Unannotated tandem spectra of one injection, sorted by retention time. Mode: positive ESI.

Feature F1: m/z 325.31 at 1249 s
mass	I(rel)
307.293	100
289.263	42
123.097	23
165.178	19
151.139	18
109.089	16
137.127	11
191.149	11
193.212	10
179.150	9
269.183	9
95.095	8
205.158	7
111.072	7
265.286	7
125.104	7
163.116	6
281.321	5
99.093	5
306.359	4
267.222	4
149.110	4

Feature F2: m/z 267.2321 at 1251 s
mass	I(rel)
267.232	100
109.101	46
123.117	45
249.222	40
95.085	38
137.133	35
151.148	23
165.164	18
97.101	17
221.227	14
111.117	14
179.143	14
183.138	13
209.190	12
231.211	12
165.128	11
113.060	10
141.127	10
225.221	9
123.081	8
121.101	7
193.159	7

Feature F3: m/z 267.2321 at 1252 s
mass	I(rel)
249.283	100
221.220	19
165.127	17
137.132	17
183.197	15
123.114	14
231.207	10
151.137	10
109.116	10
209.178	10
179.230	8
169.105	8
193.212	7
197.238	7
97.103	6
95.114	6
211.232	5
141.111	5
139.148	3
225.261	3
113.113	3
207.213	2

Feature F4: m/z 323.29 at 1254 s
mass	I(rel)
305.260	100
265.258	24
287.237	20
165.135	10
109.082	9
267.165	8
151.149	7
137.080	6
179.107	6
191.156	6
211.217	5
263.267	5
163.207	5
281.340	5
221.261	4
247.254	4
177.175	4
95.123	4
277.347	4
111.030	4
253.257	4
235.236	4

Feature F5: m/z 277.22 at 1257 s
mass	I(rel)
259.217	100
175.114	58
203.164	51
165.157	24
193.138	23
151.090	21
149.081	20
135.074	20
221.230	17
163.108	16
137.168	15
123.136	13
189.155	12
161.212	12
179.227	11
207.247	10
191.185	8
95.097	7
205.209	6
235.175	6
219.259	6
177.145	6

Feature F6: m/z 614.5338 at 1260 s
mass	I(rel)
502.506	100
503.370	39
475.454	27
476.433	13
501.797	13
460.450	11
140.166	5
461.460	4
363.290	3
599.543	3
542.498	2
389.330	1
364.306	1
600.612	1
348.302	1
543.530	1

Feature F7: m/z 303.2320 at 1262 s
mass	I(rel)
201.145	100
285.147	38
219.100	15
233.145	9
177.047	9
191.100	7
149.172	5
205.234	4
163.183	3
215.161	3
247.268	3
229.148	3
217.207	3
135.119	3
257.270	3
173.076	3
181.176	3
123.163	2
259.125	2
243.175	2
165.191	1
83.073	1

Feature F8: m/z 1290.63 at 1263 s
mass	I(rel)
1132.650	100
1118.463	85
654.430	84
1125.515	72
1221.949	65
972.079	61
1231.948	61
1148.887	57
895.464	57
892.755	44
739.600	44
1253.863	41
802.641	40
1214.779	37
393.229	36
839.880	34
1007.000	27
1144.127	24
1201.677	22
659.455	21
863.721	20
1227.909	20

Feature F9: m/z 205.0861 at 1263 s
mass	I(rel)
149.056	100
123.121	7
137.025	3
55.029	3
170.199	2
98.117	1

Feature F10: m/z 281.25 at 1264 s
mass	I(rel)
263.208	100
235.236	49
207.168	25
264.250	20
245.234	18
197.158	15
151.132	14
225.149	12
137.108	12
179.154	11
169.079	10
183.157	10
123.085	10
211.119	9
165.170	9
246.189	7
155.096	6
109.079	6
111.140	5
141.084	5
127.132	5
125.140	4

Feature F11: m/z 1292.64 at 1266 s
mass	I(rel)
974.641	100
656.149	65
1274.976	58
1133.917	53
881.032	37
1249.023	37
1088.776	37
527.329	33
1078.974	32
991.933	31
1064.105	27
1010.793	27
1257.151	26
1150.689	26
1103.893	23
1104.994	20
1008.500	20
921.768	19
783.521	18
441.260	17
758.493	17
696.439	16

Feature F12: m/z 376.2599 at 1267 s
mass	I(rel)
358.343	100
131.025	93
359.221	52
113.052	41
293.214	39
302.202	26
320.228	23
331.252	13
341.172	13
191.116	10
235.294	10
319.195	10
151.144	9
318.049	9
313.266	8
334.729	8
111.145	8
275.317	8
329.310	8
149.171	8
236.145	6
157.150	5

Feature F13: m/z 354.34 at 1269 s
mass	I(rel)
337.302	100
336.360	48
319.303	33
326.384	9
318.297	5
125.124	5
111.095	5
301.203	4
97.051	4
211.159	3
241.289	3
225.229	3
239.274	3
312.378	3
193.250	3
151.200	3
298.239	3
227.239	2
235.291	2
354.343	2
221.214	2
152.146	2

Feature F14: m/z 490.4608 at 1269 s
mass	I(rel)
490.460	100
351.324	24
378.334	11
140.144	9
377.340	6
239.199	5
266.209	3
265.214	1
127.073	1
360.146	1
417.371	1
303.079	1
304.082	1
120.057	1

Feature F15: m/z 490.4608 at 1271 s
mass	I(rel)
351.323	100
378.336	53
490.462	21
473.349	17
472.388	12
481.671	11
434.224	11
377.374	10
140.184	5
239.190	5
266.194	4
433.283	3
347.240	3
432.431	2
417.404	2
416.254	2
455.321	2
399.310	1

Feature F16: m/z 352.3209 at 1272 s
mass	I(rel)
336.306	100
335.372	54
151.165	11
193.225	10
109.102	10
317.328	9
123.111	9
191.220	7
137.116	6
165.156	6
95.107	5
318.291	5
297.145	5
111.124	4
97.133	3
233.247	3
307.307	3
125.136	3
179.196	3
227.194	2
337.023	2
127.091	2

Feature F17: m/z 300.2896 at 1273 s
mass	I(rel)
300.291	100
283.264	84
282.280	37
282.316	11
95.085	10
239.237	9
109.101	8
140.144	5
123.117	5
97.101	4
263.734	3
221.227	3
137.132	2
270.281	2
272.295	2
184.207	1
265.246	1
120.103	1
129.946	1
182.213	1
125.133	1
193.150	1

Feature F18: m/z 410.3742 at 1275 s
mass	I(rel)
392.325	100
352.322	60
393.294	38
369.193	18
374.408	10
391.439	10
365.355	8
337.353	8
368.386	8
350.247	7
336.354	7
338.274	7
364.399	6
354.178	6
280.215	6
351.282	5
382.298	5
375.397	5
378.285	5
356.182	4
324.268	4
308.194	4

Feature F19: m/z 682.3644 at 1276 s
mass	I(rel)
581.243	100
525.181	43
393.087	21
337.024	11
637.307	11
469.119	6
295.263	4
184.074	3
239.047	2
147.117	2
295.112	1
255.233	1

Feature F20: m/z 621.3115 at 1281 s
mass	I(rel)
565.255	100
621.317	69
566.252	12
508.448	6
353.266	5
612.055	4
603.524	4
509.290	3
309.284	2
612.949	2
507.399	2
396.314	1
590.846	1
415.176	1
602.462	1
604.508	1
433.206	1

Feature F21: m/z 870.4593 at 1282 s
mass	I(rel)
135.081	100
325.180	74
285.149	57
569.291	34
609.322	28
173.097	22
133.065	15
191.107	9
307.264	8
309.279	8
853.432	8
107.049	8
457.238	7
310.283	7
419.222	5
311.285	3
283.264	3
741.381	3
133.086	2
475.249	2
105.070	2
327.196	2

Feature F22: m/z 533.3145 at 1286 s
mass	I(rel)
524.815	100
497.443	40
515.452	33
309.298	27
392.355	21
421.473	16
516.478	9
475.375	7
474.347	7
503.153	6
525.479	6
473.363	6
420.653	4
477.400	4
445.501	2
514.487	2
310.124	2
487.304	2
467.419	2
457.498	2
430.426	2
251.208	2

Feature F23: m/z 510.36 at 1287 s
mass	I(rel)
492.356	100
184.059	23
501.517	22
493.307	15
426.346	3
209.112	2
384.348	2
309.304	2
310.297	2
454.255	2
465.430	1
502.471	1
475.291	1

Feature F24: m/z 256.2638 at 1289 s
mass	I(rel)
239.234	100
196.243	91
186.219	47
200.225	28
199.152	26
158.053	25
203.196	24
102.094	17
133.942	16
172.193	14
202.081	14
128.121	14
83.107	14
198.104	13
221.250	12
169.175	10
70.014	9
126.103	8
137.033	6
211.125	6
139.078	6
162.022	5

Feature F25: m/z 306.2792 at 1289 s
mass	I(rel)
306.280	100
127.112	32
180.175	24
152.144	21
288.269	18
109.101	17
141.128	17
138.128	14
95.085	14
155.143	13
278.285	13
208.170	11
113.096	10
166.159	10
123.117	8
180.139	8
190.159	6
166.123	6
204.175	5
176.144	5
194.154	5
194.191	5

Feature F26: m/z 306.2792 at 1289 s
mass	I(rel)
288.295	100
180.197	29
127.133	25
208.189	25
166.143	16
141.162	13
206.248	7
218.193	7
204.193	7
278.324	6
190.210	6
123.122	5
113.095	5
81.088	5
220.258	4
289.321	4
176.170	4
95.086	3
138.097	3
222.193	3
178.169	3
151.198	2

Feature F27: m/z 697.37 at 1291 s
mass	I(rel)
639.526	100
637.416	88
680.492	64
610.359	61
679.604	61
323.361	25
638.411	25
641.327	21
281.336	18
283.278	16
585.554	12
512.397	12
621.552	11
640.407	10
623.609	10
661.613	10
685.532	10
596.701	10
473.690	9
654.570	9
651.493	8
662.653	8

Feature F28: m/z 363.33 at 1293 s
mass	I(rel)
345.280	100
307.135	26
209.201	17
305.261	11
123.056	9
151.135	9
327.299	9
137.055	8
291.260	7
205.227	7
149.127	7
265.189	6
237.245	6
191.193	6
317.249	6
165.143	5
193.151	5
235.252	5
289.222	5
195.164	5
179.165	5
177.226	5

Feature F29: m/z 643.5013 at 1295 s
mass	I(rel)
531.435	100
557.543	29
445.376	13
613.540	9
378.304	9
490.446	8
475.412	7
587.550	7
501.448	5
625.516	5
643.505	3
489.443	3
309.329	2
634.974	2
516.558	2
626.488	2
377.346	2
556.693	1
488.422	1

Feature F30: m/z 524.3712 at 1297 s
mass	I(rel)
506.407	100
469.126	37
184.088	31
507.348	2

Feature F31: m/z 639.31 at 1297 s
mass	I(rel)
583.250	100
527.187	30
639.314	20
582.247	20
526.185	15
369.183	9
611.326	8
394.090	8
395.092	7
393.087	4
338.027	3
337.024	3
471.125	3
339.029	2
470.122	2
433.154	2
181.027	1
147.117	1
525.186	1
581.250	1
377.095	1
313.119	1

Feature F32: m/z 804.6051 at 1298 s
mass	I(rel)
133.086	100
177.112	30
117.091	16
283.263	15
284.267	12
97.101	7
131.070	7
111.117	5
285.269	4
175.097	3
221.138	3
135.102	2
161.117	2
184.171	2
184.074	2
99.117	2
125.133	2
113.060	1
421.232	1
102.091	1
309.281	1
619.521	1

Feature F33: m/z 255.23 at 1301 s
mass	I(rel)
237.215	100
219.222	23
195.222	13
185.172	8
171.151	8
199.251	6
157.129	5
143.164	3
129.165	2
213.236	2
167.133	2
153.202	1
238.023	1
181.187	1
139.179	1

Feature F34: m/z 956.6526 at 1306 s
mass	I(rel)
939.706	100
309.291	54
896.701	10
938.534	4
895.698	4
631.384	3
353.393	2
613.441	2
441.343	2
569.275	2
851.738	1
437.255	1
657.441	1

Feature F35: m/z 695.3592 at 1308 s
mass	I(rel)
678.483	100
686.857	96
639.304	40
677.498	37
308.360	21
583.438	17
665.234	16
649.548	13
475.542	13
284.290	12
235.221	9
594.473	9
620.891	9
311.366	9
642.980	9
663.707	9
447.264	8
576.536	8
421.944	8
432.391	7
453.201	7
184.117	7

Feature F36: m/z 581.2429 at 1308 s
mass	I(rel)
581.245	100
525.182	89
393.088	47
337.025	33
469.120	21
526.186	15
239.048	6
147.117	6
394.091	4
295.110	3
470.123	3
338.028	2
189.165	2
413.057	1

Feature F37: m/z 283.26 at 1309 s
mass	I(rel)
266.265	100
265.282	78
248.292	56
247.298	35
227.142	14
199.251	8
123.089	6
171.205	5
191.208	5
137.180	5
143.170	4
184.201	3
129.086	3
167.149	3
177.179	3
139.132	3
164.134	3
151.147	2
114.128	2
165.196	2
181.195	2
251.306	2

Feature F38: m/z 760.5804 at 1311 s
mass	I(rel)
133.086	100
177.112	28
184.074	24
117.091	15
283.264	7
284.267	6
131.070	5
97.101	5
175.097	4
111.117	4
221.139	2
285.280	2
161.117	2
135.102	2
197.226	2
99.117	2
125.132	2
127.148	1
241.254	1

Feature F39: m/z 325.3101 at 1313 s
mass	I(rel)
307.267	100
289.282	39
165.158	20
151.167	16
123.150	15
109.097	12
193.221	10
191.195	10
137.117	10
179.193	6
125.094	6
251.172	5
177.158	4
111.116	4
183.125	4
269.146	4
233.250	4
267.224	3
163.150	3
265.265	3
149.169	3
223.177	3

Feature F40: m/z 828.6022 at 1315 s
mass	I(rel)
811.695	100
309.279	62
810.982	11
353.262	6
441.427	5
768.719	4
767.633	3
335.309	3
309.925	2
503.320	2
397.358	2
485.497	2
723.626	2
529.389	1

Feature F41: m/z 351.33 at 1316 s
mass	I(rel)
333.362	100
239.204	52
315.359	17
151.166	15
127.082	13
191.204	11
295.216	9
267.330	7
165.199	5
277.283	5
334.305	5
229.245	5
209.260	4
163.178	4
225.275	3
235.175	3
195.210	3
227.261	3
177.198	3
263.302	3
309.268	3
275.279	3

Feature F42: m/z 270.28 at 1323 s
mass	I(rel)
252.257	100
234.202	34
228.194	27
238.215	10
172.221	8
200.248	8
212.210	6
123.149	6
186.240	5
214.063	5
126.133	4
110.132	4
112.149	3
178.199	3
209.212	3
253.313	3
97.125	3
136.058	3
210.206	3
168.152	3
182.180	2
143.157	2

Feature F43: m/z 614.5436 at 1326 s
mass	I(rel)
614.538	100
140.144	11
502.413	8
475.401	6
460.414	3
501.417	2
503.416	2
476.405	1
599.517	1
141.147	1
461.417	1

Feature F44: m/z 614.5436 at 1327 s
mass	I(rel)
502.462	100
475.449	37
501.833	19
460.444	14
140.152	5
599.509	3
363.332	3
503.176	3
542.529	2
596.534	2
389.359	2

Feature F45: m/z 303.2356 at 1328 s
mass	I(rel)
201.081	100
285.241	29
219.136	16
191.110	14
149.088	9
284.303	8
233.145	8
177.141	5
217.159	5
247.182	4
135.069	4
205.184	3
173.174	3
229.170	3
163.172	2
203.114	2
245.200	2
259.235	1
187.198	1
151.162	1
215.099	1
231.232	1

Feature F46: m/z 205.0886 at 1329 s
mass	I(rel)
149.095	100
135.103	40
163.186	18
187.190	14
121.164	12
109.121	10
95.133	5
111.134	3
158.962	3
176.114	2
188.200	2
55.015	1

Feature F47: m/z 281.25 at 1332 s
mass	I(rel)
263.247	100
235.254	54
207.216	20
264.252	18
245.264	16
197.176	14
151.165	12
137.136	12
165.183	12
183.166	11
179.214	11
169.158	9
211.207	8
123.140	8
246.251	7
225.218	7
155.121	6
111.124	4
141.121	4
95.130	4
193.204	3
127.107	3

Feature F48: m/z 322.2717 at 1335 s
mass	I(rel)
304.273	100
305.260	45
303.330	35
266.315	25
220.245	20
276.323	13
195.068	11
264.272	10
210.244	10
125.109	9
286.297	8
263.289	8
196.184	7
151.175	7
168.174	7
223.208	6
124.132	6
208.202	6
248.275	6
149.192	5
109.134	5
239.191	5

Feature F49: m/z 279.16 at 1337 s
mass	I(rel)
149.024	100

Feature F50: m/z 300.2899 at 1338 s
mass	I(rel)
300.290	100
283.264	84
282.280	36
95.085	11
239.237	9
109.101	8
123.117	5
97.101	5
272.295	3
240.269	3
140.143	2
270.279	2
137.133	2
221.226	2
111.117	2
161.950	1
98.100	1
184.207	1
283.877	1
96.991	1
232.881	1
248.092	1

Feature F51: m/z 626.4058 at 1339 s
mass	I(rel)
609.406	100
341.205	49
553.282	23
608.493	8
285.140	5
309.235	3
283.264	2
339.298	1

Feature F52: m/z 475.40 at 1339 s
mass	I(rel)
419.203	100
363.300	34
321.279	10
475.397	9
460.346	8
457.287	7
403.415	3
401.242	3
466.496	2
209.134	2
364.307	2
458.262	1
420.139	1

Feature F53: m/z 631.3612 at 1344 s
mass	I(rel)
613.504	100
614.489	32
518.406	24
585.533	21
546.363	20
573.455	15
519.451	13
612.669	12
620.206	9
517.256	5
600.438	5
586.654	5
492.490	4
596.422	4
309.233	4
311.258	4
555.495	4
501.319	3
571.505	3
597.415	3
342.416	3
545.535	3

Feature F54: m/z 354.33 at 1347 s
mass	I(rel)
337.360	100
336.376	49
319.333	32
326.402	17
318.363	12
301.281	7
97.112	6
152.127	6
123.127	6
125.161	5
193.216	5
124.107	4
312.380	4
192.223	4
298.261	4
239.284	3
241.305	3
165.216	3
253.285	3
267.226	3
191.211	3
295.239	2

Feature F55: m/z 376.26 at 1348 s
mass	I(rel)
131.136	100
358.328	92
113.092	50
359.245	37
293.205	31
302.110	27
357.306	26
83.042	19
320.313	19
123.166	13
319.328	12
111.100	12
85.100	12
109.067	11
331.278	11
97.093	10
99.130	10
151.191	8
149.173	8
254.275	7
341.231	7
235.290	6

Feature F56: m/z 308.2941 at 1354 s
mass	I(rel)
291.289	100
165.210	19
123.112	13
151.181	13
251.259	12
253.306	11
95.086	10
207.266	9
111.058	9
233.192	9
125.131	7
155.198	7
169.202	6
183.179	6
83.119	6
225.235	6
263.274	6
277.341	6
211.255	6
193.180	5
221.277	5
121.157	4

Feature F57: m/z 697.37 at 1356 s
mass	I(rel)
680.561	100
639.480	71
679.562	64
637.535	43
309.308	26
610.565	24
655.507	21
638.463	17
283.281	17
310.324	16
623.639	8
677.863	8
636.877	7
688.756	7
662.580	7
595.393	5
335.417	5
339.945	4
641.438	4
379.367	4
644.847	4
584.657	4

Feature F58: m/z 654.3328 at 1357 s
mass	I(rel)
581.243	100
637.308	35
525.181	26
393.085	7
337.017	5
353.957	4
261.973	4
513.591	4
471.920	4
611.083	4
228.764	3
441.251	3
313.258	3
302.371	3

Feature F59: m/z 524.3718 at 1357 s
mass	I(rel)
506.419	100
184.113	29
469.190	24
507.175	3

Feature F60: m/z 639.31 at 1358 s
mass	I(rel)
583.250	100
527.188	30
582.247	21
639.315	19
526.184	12
369.183	10
611.327	9
394.090	8
395.092	6
393.087	5
338.028	3
337.024	3
433.155	2
525.178	2
471.125	2
339.030	2
470.120	2
181.026	2
377.089	1
313.122	1

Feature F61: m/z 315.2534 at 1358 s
mass	I(rel)
199.078	100
101.027	79
99.108	45
217.192	16
57.074	13
297.289	9
231.137	4
241.235	2
259.231	2
298.354	2

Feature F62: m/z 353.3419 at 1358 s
mass	I(rel)
109.101	100
123.117	75
151.148	64
137.133	50
111.117	50
97.101	49
95.085	43
191.180	35
149.133	32
127.112	19
125.133	19
165.164	18
335.295	16
193.195	14
135.117	14
163.148	11
177.164	11
353.338	11
121.101	10
179.180	9
233.226	8
107.086	6

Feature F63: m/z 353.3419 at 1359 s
mass	I(rel)
335.356	100
151.141	93
317.354	78
109.132	69
193.208	67
123.129	65
137.113	49
165.200	43
191.230	41
95.113	34
179.219	27
111.130	27
336.364	23
97.134	22
125.141	22
207.182	19
297.202	18
275.256	16
309.370	16
127.093	14
291.327	12
149.190	12

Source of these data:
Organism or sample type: Homo sapiens
MS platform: LTQ Orbitrap Velos
Preparation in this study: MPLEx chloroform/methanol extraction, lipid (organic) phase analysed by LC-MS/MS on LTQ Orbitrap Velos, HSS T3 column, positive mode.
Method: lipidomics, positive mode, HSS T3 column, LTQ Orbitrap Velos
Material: primary human microvascular endothelial cells
Extract: MPLEx chloroform phase (lipids)
Treatment: mock infection
Time: 36 h
Dataset: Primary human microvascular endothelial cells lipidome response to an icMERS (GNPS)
